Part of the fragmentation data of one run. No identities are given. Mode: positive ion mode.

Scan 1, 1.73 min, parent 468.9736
1) 105.979:8
2) 167.030:8
3) 182.009:7
4) 276.012:14
5) 281.011:8
6) 283.960:8
7) 310.979:8
8) 313.928:9
9) 327.406:9
10) 334.200:9
11) 334.966:14
12) 349.972:8
13) 351.983:74
14) 353.967:22
15) 355.889:8
16) 363.852:11
17) 369.981:100
18) 370.977:10
19) 371.976:46
20) 372.976:12
21) 374.808:8
22) 374.992:20
23) 377.234:9
24) 398.250:8
25) 440.955:11
26) 445.952:22
27) 446.960:10
28) 463.974:9

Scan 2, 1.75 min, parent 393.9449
1) 107.085:63
2) 118.947:45
3) 208.971:33
4) 256.927:41
5) 258.831:43
6) 258.930:46
7) 259.945:62
8) 273.963:31
9) 274.909:45
10) 276.947:65
11) 277.955:45
12) 278.059:37
13) 280.916:38
14) 296.711:24
15) 299.172:41
16) 299.982:32
17) 316.907:31
18) 322.966:59
19) 329.081:40
20) 330.937:32
21) 352.904:27
22) 364.272:25
23) 364.913:29
24) 373.183:33
25) 377.323:100
26) 386.898:57
27) 389.296:24
28) 389.954:27

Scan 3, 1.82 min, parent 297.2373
1) 63.093:8
2) 109.085:25
3) 266.037:7
4) 295.354:7
5) 297.235:100

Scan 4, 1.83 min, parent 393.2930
1) 170.039:3
2) 215.257:9
3) 281.161:6
4) 320.935:7
5) 322.850:2
6) 393.288:100

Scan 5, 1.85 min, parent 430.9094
1) 89.952:9
2) 158.978:28
3) 159.102:4
4) 226.951:14
5) 294.929:40
6) 327.204:29
7) 391.105:35
8) 427.292:29
9) 428.903:14
10) 429.318:100

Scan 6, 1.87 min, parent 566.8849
1) 90.970:8
2) 104.102:3
3) 158.960:10
4) 226.076:2
5) 226.953:10
6) 294.936:44
7) 295.037:5
8) 296.982:8
9) 361.314:3
10) 362.928:100
11) 365.098:5
12) 368.198:4
13) 371.237:3
14) 424.932:5
15) 430.914:26
16) 498.888:5

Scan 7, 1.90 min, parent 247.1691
1) 86.093:3
2) 94.064:13
3) 96.061:8
4) 97.074:46
5) 98.077:29
6) 99.081:12
7) 100.072:86
8) 101.074:12
9) 102.050:4
10) 106.065:4
11) 110.092:6
12) 111.089:70
13) 112.086:17
14) 114.076:5
15) 118.078:4
16) 121.074:5
17) 125.102:7
18) 126.080:4
19) 127.084:12
20) 128.096:8
21) 131.109:3
22) 132.098:4
23) 139.124:4
24) 141.094:4
25) 169.097:4
26) 173.132:5
27) 203.153:4
28) 247.167:100

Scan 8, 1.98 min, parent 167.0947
1) 81.037:10
2) 110.070:19
3) 122.068:100
4) 123.076:19
5) 130.056:12
6) 139.096:32
7) 149.104:11

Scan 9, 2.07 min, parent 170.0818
1) 91.039:2
2) 94.063:19
3) 95.068:6
4) 96.077:13
5) 106.062:39
6) 107.074:12
7) 108.043:8
8) 109.072:7
9) 111.053:3
10) 112.079:3
11) 117.036:2
12) 122.055:2
13) 123.070:4
14) 124.071:16
15) 125.074:5
16) 134.057:100
17) 135.059:18
18) 137.039:6
19) 152.073:19
20) 153.074:5

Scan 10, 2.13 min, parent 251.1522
1) 86.057:4
2) 93.039:7
3) 96.043:21
4) 97.074:6
5) 101.075:4
6) 102.087:20
7) 103.103:4
8) 105.050:7
9) 107.055:14
10) 108.055:15
11) 109.070:17
12) 110.067:67
13) 112.028:4
14) 113.092:4
15) 118.083:4
16) 119.058:6
17) 120.054:8
18) 121.066:6
19) 122.068:83
20) 123.081:100
21) 124.085:43
22) 130.070:4
23) 137.077:10
24) 150.099:5
25) 163.086:4
26) 205.149:5
27) 223.159:12
28) 251.149:76

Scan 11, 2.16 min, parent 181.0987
1) 93.049:33
2) 96.059:55
3) 104.046:31
4) 105.093:11
5) 107.068:41
6) 108.079:28
7) 109.061:35
8) 110.048:100
9) 112.051:14
10) 119.061:46
11) 121.075:50
12) 124.101:41
13) 136.073:41
14) 137.070:21
15) 161.106:42

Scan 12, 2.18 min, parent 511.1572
1) 108.047:3
2) 114.078:3
3) 119.026:2
4) 123.086:3
5) 124.075:2
6) 125.060:3
7) 136.061:46
8) 137.057:2
9) 265.133:7
10) 267.081:100
11) 267.936:2
12) 268.103:78
13) 269.103:14
14) 270.112:3
15) 271.062:3
16) 310.107:3
17) 310.905:2
18) 321.135:2
19) 351.066:3
20) 364.140:3
21) 413.065:2
22) 473.279:3
23) 509.295:2

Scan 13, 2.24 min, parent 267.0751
1) 92.018:7
2) 94.029:6
3) 96.051:6
4) 107.043:5
5) 109.068:13
6) 110.062:53
7) 111.054:9
8) 112.963:3
9) 115.037:16
10) 119.032:29
11) 122.095:9
12) 127.056:7
13) 133.049:7
14) 136.060:100
15) 137.049:15
16) 203.077:10
17) 265.109:14

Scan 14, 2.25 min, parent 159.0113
1) 89.027:11
2) 90.038:4
3) 91.051:4
4) 98.054:24
5) 100.032:2
6) 101.065:5
7) 102.041:20
8) 103.051:43
9) 104.042:9
10) 105.096:7
11) 107.895:5
12) 113.030:3
13) 115.052:74
14) 116.056:8
15) 117.055:26
16) 118.067:5
17) 128.051:6
18) 130.063:100
19) 131.071:15
20) 132.079:16
21) 132.999:3
22) 141.973:2
23) 143.080:16

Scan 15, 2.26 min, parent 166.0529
1) 94.061:34
2) 95.050:13
3) 96.037:59
4) 103.051:100
5) 105.068:78
6) 106.088:35
7) 121.070:22
8) 121.834:21
9) 122.077:71
10) 124.046:43
11) 129.023:13
12) 147.085:20
13) 148.031:33

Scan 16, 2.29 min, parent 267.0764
1) 98.061:7
2) 107.041:9
3) 108.049:9
4) 109.043:23
5) 109.965:3
6) 110.061:88
7) 111.094:5
8) 112.035:15
9) 115.056:10
10) 119.029:20
11) 122.063:45
12) 123.114:8
13) 130.062:8
14) 136.060:100
15) 136.149:3
16) 137.045:14
17) 137.834:2
18) 139.096:8
19) 223.089:7
20) 265.090:8

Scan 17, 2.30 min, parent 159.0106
1) 89.030:15
2) 97.955:4
3) 98.056:47
4) 99.063:10
5) 100.979:4
6) 102.037:12
7) 102.968:6
8) 103.052:40
9) 114.954:4
10) 115.056:88
11) 116.048:12
12) 117.048:3
13) 118.062:12
14) 128.039:13
15) 130.062:100
16) 131.068:13
17) 132.076:38

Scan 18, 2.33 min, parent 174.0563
1) 89.029:25
2) 90.043:21
3) 96.041:17
4) 99.043:28
5) 101.894:21
6) 102.045:100
7) 103.051:85
8) 104.047:57
9) 108.029:29
10) 111.039:38
11) 112.087:28
12) 116.079:31
13) 118.097:11
14) 128.037:43
15) 129.042:49
16) 130.055:20
17) 131.065:42
18) 136.994:6
19) 146.059:26

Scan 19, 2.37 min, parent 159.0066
1) 90.040:14
2) 98.056:26
3) 103.057:26
4) 115.048:27
5) 116.061:28
6) 117.051:20
7) 127.919:8
8) 129.945:3
9) 130.064:100
10) 132.081:16
11) 143.100:10

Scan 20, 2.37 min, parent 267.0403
1) 98.052:10
2) 103.053:11
3) 107.048:12
4) 108.045:25
5) 109.042:10
6) 109.941:5
7) 110.067:43
8) 111.050:9
9) 113.069:8
10) 119.047:14
11) 123.076:11
12) 130.161:13
13) 136.062:100
14) 137.055:34
15) 140.071:12
16) 146.111:8
17) 181.070:9
18) 265.144:12

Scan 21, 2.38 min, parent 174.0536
1) 90.895:49
2) 91.014:11
3) 95.971:16
4) 96.038:28
5) 98.057:35
6) 100.070:44
7) 101.018:19
8) 102.058:53
9) 104.057:39
10) 112.013:21
11) 116.064:27
12) 117.059:52
13) 120.074:30
14) 129.046:36
15) 130.055:100
16) 130.155:41
17) 131.068:34
18) 131.158:19
19) 174.056:50

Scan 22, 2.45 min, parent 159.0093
1) 98.055:22
2) 103.052:31
3) 104.046:45
4) 115.053:40
5) 116.928:10
6) 118.064:26
7) 130.065:100
8) 132.102:18
9) 143.069:18

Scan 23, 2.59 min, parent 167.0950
1) 94.064:75
2) 106.061:10
3) 121.049:33
4) 122.063:100
5) 124.087:36
6) 134.057:27
7) 139.096:60
8) 148.045:42

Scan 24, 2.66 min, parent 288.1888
1) 93.048:2
2) 94.060:3
3) 99.085:4
4) 101.099:3
5) 106.034:3
6) 107.056:3
7) 108.074:6
8) 109.050:17
9) 110.040:7
10) 118.084:3
11) 119.022:3
12) 123.059:4
13) 124.027:3
14) 126.090:4
15) 128.042:3
16) 130.066:6
17) 133.050:7
18) 133.128:2
19) 138.083:2
20) 140.061:2
21) 143.083:3
22) 150.074:3
23) 152.066:2
24) 258.118:2
25) 270.173:10
26) 271.176:4
27) 272.171:3
28) 288.188:100

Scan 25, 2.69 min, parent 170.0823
1) 91.040:3
2) 93.056:5
3) 94.062:28
4) 95.068:5
5) 96.077:5
6) 104.063:2
7) 106.064:46
8) 107.064:7
9) 108.042:7
10) 109.043:10
11) 110.054:2
12) 122.053:5
13) 123.066:4
14) 124.076:5
15) 125.076:6
16) 134.059:100
17) 135.063:12
18) 152.068:30

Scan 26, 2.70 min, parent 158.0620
1) 100.017:100
2) 103.054:61
3) 104.064:19
4) 115.064:40
5) 128.049:29
6) 128.155:12
7) 130.068:61
8) 142.045:21
9) 158.065:28

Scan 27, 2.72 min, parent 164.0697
1) 51.967:3
2) 93.063:19
3) 94.052:17
4) 95.060:14
5) 98.076:18
6) 100.067:17
7) 103.061:15
8) 104.055:22
9) 105.065:100
10) 106.063:6
11) 107.062:7
12) 108.035:14
13) 110.080:13
14) 118.026:10
15) 119.054:20
16) 120.052:17
17) 121.145:5
18) 122.068:18
19) 122.996:6
20) 123.087:10
21) 125.062:14
22) 135.051:15
23) 136.063:14
24) 146.064:36
25) 147.094:34
26) 148.030:14

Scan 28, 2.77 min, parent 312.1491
1) 97.031:5
2) 100.129:2
3) 106.063:5
4) 107.058:5
5) 110.059:8
6) 115.083:5
7) 119.034:4
8) 122.061:4
9) 123.112:4
10) 124.090:4
11) 131.051:3
12) 134.068:4
13) 136.067:20
14) 142.068:2
15) 158.040:4
16) 168.947:2
17) 274.996:4
18) 277.005:2
19) 278.095:4
20) 286.105:2
21) 291.022:2
22) 292.091:1
23) 294.161:7
24) 294.884:1
25) 295.070:4
26) 296.088:5
27) 296.313:2
28) 312.149:100

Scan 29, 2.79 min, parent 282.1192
1) 97.071:5
2) 98.972:7
3) 101.098:7
4) 106.035:15
5) 108.050:39
6) 109.048:17
7) 112.039:8
8) 114.969:8
9) 116.053:7
10) 119.059:4
11) 120.074:2
12) 124.082:8
13) 124.962:8
14) 125.064:12
15) 126.057:9
16) 127.029:3
17) 132.891:3
18) 133.051:82
19) 145.978:6
20) 150.077:100
21) 150.183:2
22) 151.132:11
23) 154.186:4
24) 175.212:3
25) 264.097:11
26) 265.152:11
27) 267.102:8
28) 280.123:5

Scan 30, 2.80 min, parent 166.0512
1) 93.053:43
2) 94.061:22
3) 95.059:84
4) 96.042:32
5) 104.044:52
6) 105.070:30
7) 106.064:100
8) 107.064:31
9) 108.048:33
10) 109.047:40
11) 110.039:25
12) 119.065:45
13) 120.034:30
14) 123.068:48
15) 125.073:68
16) 126.145:7
17) 138.059:20
18) 139.055:13
19) 148.042:38
20) 149.035:35
21) 149.891:8
22) 166.055:47

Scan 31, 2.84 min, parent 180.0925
1) 91.035:27
2) 92.047:26
3) 95.062:19
4) 96.051:29
5) 108.046:35
6) 110.032:100
7) 121.064:27
8) 122.068:27
9) 133.069:24
10) 135.032:36
11) 136.054:22
12) 137.046:23
13) 138.090:19
14) 153.040:17
15) 162.066:15
16) 165.076:18
17) 180.090:20

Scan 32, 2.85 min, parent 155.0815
1) 94.065:80
2) 95.059:26
3) 99.083:69
4) 100.095:23
5) 101.013:15
6) 106.056:32
7) 107.075:46
8) 108.074:100
9) 109.076:44
10) 110.072:31
11) 127.089:30
12) 128.089:38
13) 136.074:56

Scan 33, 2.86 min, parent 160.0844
1) 102.060:33
2) 103.056:64
3) 114.086:81
4) 115.044:27
5) 117.049:29
6) 128.007:28
7) 129.942:15
8) 130.066:78
9) 131.075:20
10) 132.081:100
11) 143.059:40

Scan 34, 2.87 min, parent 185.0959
1) 89.070:5
2) 93.055:42
3) 94.062:26
4) 94.932:12
5) 95.058:100
6) 96.111:7
7) 98.061:54
8) 99.089:30
9) 104.044:29
10) 105.047:37
11) 106.057:32
12) 107.064:12
13) 109.080:32
14) 110.067:34
15) 115.053:26
16) 115.098:29
17) 119.085:36
18) 120.069:34
19) 121.072:27
20) 123.054:42
21) 130.071:25
22) 133.947:30
23) 134.058:25
24) 136.076:32
25) 139.080:35
26) 149.072:34
27) 157.093:75
28) 167.819:6

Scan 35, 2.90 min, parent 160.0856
1) 98.052:18
2) 101.059:33
3) 102.043:38
4) 102.117:3
5) 103.052:26
6) 104.054:35
7) 110.052:11
8) 114.091:18
9) 115.051:100
10) 116.053:32
11) 117.051:21
12) 119.057:21
13) 120.040:20
14) 128.052:16
15) 130.065:53
16) 131.063:23

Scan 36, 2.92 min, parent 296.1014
1) 95.048:8
2) 96.087:7
3) 109.076:9
4) 110.053:6
5) 111.089:12
6) 115.053:3
7) 119.063:6
8) 121.059:6
9) 122.059:6
10) 124.051:8
11) 126.048:9
12) 130.071:7
13) 134.068:13
14) 142.077:3
15) 144.097:8
16) 149.044:7
17) 150.030:6
18) 162.005:3
19) 201.055:3
20) 255.012:6
21) 260.064:8
22) 263.103:7
23) 276.092:8
24) 277.198:5
25) 278.082:100
26) 279.083:24
27) 280.127:5
28) 296.104:43

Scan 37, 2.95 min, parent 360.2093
1) 98.059:13
2) 100.069:16
3) 101.974:9
4) 106.062:17
5) 108.074:18
6) 110.032:26
7) 110.069:33
8) 111.034:33
9) 129.066:18
10) 130.074:37
11) 137.080:14
12) 154.082:17
13) 155.086:13
14) 175.056:14
15) 180.117:14
16) 190.994:12
17) 249.010:8
18) 273.005:9
19) 273.988:8
20) 281.090:13
21) 304.995:14
22) 327.026:9
23) 331.182:9
24) 332.214:18
25) 342.352:11
26) 343.208:16
27) 344.118:13
28) 360.209:100

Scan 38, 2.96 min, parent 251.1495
1) 91.048:5
2) 93.037:5
3) 95.056:13
4) 96.037:6
5) 103.047:13
6) 105.067:10
7) 106.064:5
8) 107.059:18
9) 108.064:6
10) 110.072:100
11) 111.073:6
12) 113.037:4
13) 113.105:6
14) 114.042:6
15) 119.064:7
16) 120.057:9
17) 121.031:6
18) 122.094:10
19) 123.082:6
20) 124.074:5
21) 130.060:32
22) 163.088:7
23) 166.042:6
24) 167.060:5
25) 170.141:8
26) 174.058:5
27) 175.052:4
28) 232.087:5

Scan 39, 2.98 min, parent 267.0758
1) 86.062:17
2) 96.074:24
3) 97.008:8
4) 103.052:22
5) 108.041:21
6) 109.040:16
7) 110.050:41
8) 111.049:17
9) 112.059:35
10) 114.983:4
11) 122.051:18
12) 124.089:28
13) 134.037:22
14) 135.031:19
15) 136.057:100
16) 136.906:9
17) 137.029:13
18) 137.093:29
19) 159.983:10
20) 164.092:19
21) 203.083:22
22) 265.158:28

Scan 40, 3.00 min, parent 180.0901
1) 92.046:8
2) 94.054:15
3) 95.033:6
4) 96.047:7
5) 103.047:5
6) 106.070:5
7) 107.029:7
8) 108.042:12
9) 110.033:100
10) 111.040:9
11) 119.032:13
12) 120.077:12
13) 121.976:4
14) 122.052:14
15) 123.093:6
16) 127.033:4
17) 135.014:7
18) 137.075:10
19) 138.078:7
20) 139.043:2
21) 149.040:4
22) 150.044:8
23) 152.921:2
24) 153.037:4
25) 160.087:8
26) 180.091:10

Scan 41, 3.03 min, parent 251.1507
1) 91.053:2
2) 93.040:24
3) 94.048:3
4) 95.052:4
5) 100.104:2
6) 104.041:2
7) 108.042:4
8) 109.066:5
9) 110.070:100
10) 111.080:6
11) 112.004:2
12) 114.023:3
13) 117.051:3
14) 118.048:3
15) 119.063:3
16) 121.050:4
17) 123.070:4
18) 124.083:2
19) 130.060:4
20) 133.075:2
21) 139.063:2
22) 140.041:2
23) 143.081:3
24) 146.066:7
25) 147.074:2
26) 167.071:2
27) 249.135:4
28) 251.148:25

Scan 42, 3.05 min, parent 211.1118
1) 91.020:8
2) 92.038:9
3) 94.056:16
4) 95.027:16
5) 98.053:8
6) 104.042:9
7) 105.064:10
8) 106.062:80
9) 107.064:21
10) 108.044:17
11) 110.060:15
12) 112.049:8
13) 113.029:8
14) 115.051:14
15) 121.093:10
16) 122.055:16
17) 123.068:8
18) 124.096:10
19) 125.071:47
20) 130.049:8
21) 134.056:100
22) 135.060:25
23) 140.088:7
24) 149.070:9
25) 152.065:25
26) 164.052:8
27) 193.092:10
28) 195.081:8

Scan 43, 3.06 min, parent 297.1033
1) 96.062:18
2) 98.060:18
3) 99.086:11
4) 102.035:10
5) 105.047:14
6) 108.078:17
7) 113.960:18
8) 116.062:18
9) 117.056:23
10) 119.066:13
11) 121.100:16
12) 121.981:13
13) 122.070:22
14) 123.078:23
15) 126.085:12
16) 132.101:14
17) 141.987:13
18) 149.054:12
19) 252.037:16
20) 261.122:12
21) 264.062:13
22) 268.052:15
23) 273.018:33
24) 278.079:20
25) 280.075:14
26) 281.118:17
27) 294.945:13
28) 297.102:100

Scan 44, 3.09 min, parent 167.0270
1) 93.041:64
2) 94.054:37
3) 95.054:39
4) 96.000:37
5) 97.995:27
6) 100.057:39
7) 102.028:19
8) 105.056:48
9) 107.039:27
10) 107.101:32
11) 108.051:22
12) 109.044:40
13) 110.058:26
14) 111.061:37
15) 112.015:23
16) 120.031:40
17) 121.058:40
18) 122.058:100
19) 124.074:22
20) 125.060:37
21) 126.049:28
22) 131.050:26
23) 148.035:41
24) 149.017:42
25) 150.027:37
26) 150.109:40
27) 165.105:62
28) 167.023:63

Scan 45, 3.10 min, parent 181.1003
1) 92.049:61
2) 93.048:46
3) 94.082:44
4) 96.057:38
5) 97.029:47
6) 97.113:47
7) 97.970:40
8) 99.087:31
9) 102.044:49
10) 104.044:49
11) 104.942:7
12) 106.062:40
13) 108.102:32
14) 108.941:9
15) 109.928:21
16) 110.039:73
17) 111.055:100
18) 120.071:54
19) 122.065:45
20) 125.067:36
21) 126.065:26
22) 128.050:39
23) 133.074:46
24) 150.057:100
25) 165.047:34
26) 166.085:34

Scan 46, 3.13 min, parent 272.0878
1) 92.040:12
2) 100.086:9
3) 104.045:15
4) 108.051:11
5) 111.052:7
6) 114.092:13
7) 130.059:100
8) 130.137:4
9) 131.063:27
10) 131.149:3
11) 132.828:4
12) 141.936:6
13) 145.059:15
14) 145.154:4
15) 158.064:13
16) 223.026:8
17) 255.089:11
18) 270.070:10
19) 272.087:42

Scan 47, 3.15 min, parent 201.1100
1) 96.040:3
2) 100.064:5
3) 102.039:5
4) 103.051:27
5) 104.049:12
6) 105.066:3
7) 107.052:5
8) 108.050:4
9) 111.041:5
10) 113.035:3
11) 115.059:6
12) 116.060:5
13) 117.053:5
14) 125.072:3
15) 128.050:4
16) 129.052:3
17) 130.064:100
18) 131.067:5
19) 135.078:3
20) 139.047:3
21) 140.083:3
22) 141.061:3
23) 143.067:3
24) 153.098:3
25) 158.080:2

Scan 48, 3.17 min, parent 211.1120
1) 80.044:3
2) 89.034:3
3) 93.045:4
4) 94.061:43
5) 96.081:12
6) 106.064:55
7) 107.070:12
8) 108.066:9
9) 109.056:3
10) 110.066:6
11) 114.070:4
12) 115.053:6
13) 116.071:3
14) 122.066:13
15) 123.064:16
16) 124.076:14
17) 126.059:3
18) 130.017:4
19) 133.047:4
20) 134.057:100
21) 135.058:11
22) 136.063:6
23) 138.052:4
24) 140.062:8
25) 152.070:59
26) 153.068:5
27) 154.065:3
28) 209.123:3

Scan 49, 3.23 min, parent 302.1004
1) 106.030:3
2) 109.054:12
3) 110.063:2
4) 125.078:15
5) 130.065:93
6) 131.070:20
7) 140.048:11
8) 155.033:3
9) 158.057:19
10) 159.055:15
11) 160.093:11
12) 169.082:12
13) 253.133:7
14) 253.298:6
15) 267.121:10
16) 270.063:13
17) 281.008:11
18) 282.252:11
19) 284.072:11
20) 285.096:19
21) 287.827:3
22) 290.979:7
23) 300.012:14
24) 300.119:8
25) 302.100:100

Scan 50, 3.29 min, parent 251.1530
1) 93.041:16
2) 94.046:3
3) 95.055:5
4) 107.047:5
5) 110.070:100
6) 111.069:7
7) 124.090:2
8) 134.071:2
9) 251.151:16

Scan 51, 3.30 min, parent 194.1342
1) 91.056:15
2) 93.033:17
3) 94.056:32
4) 96.063:12
5) 103.056:12
6) 104.048:100
7) 105.059:28
8) 107.054:44
9) 108.063:60
10) 109.057:14
11) 110.081:16
12) 112.082:19
13) 117.048:16
14) 118.084:16
15) 119.060:26
16) 121.075:50
17) 122.080:25
18) 124.074:15
19) 130.064:16
20) 133.073:14
21) 135.088:25
22) 137.074:12
23) 141.057:14
24) 149.092:16
25) 160.091:30
26) 168.018:9
27) 175.089:14
28) 176.144:17

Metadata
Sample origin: Bacteria (unidentified marine isolate)
MS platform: micrOTOF-Q II
Sample: material: bacterial culture extract; method: C18 reverse phase, ESI positive, micrOTOF-Q II; insecticidal activity class: C; extract: ethyl acetate; medium: A1 liquid medium
Study: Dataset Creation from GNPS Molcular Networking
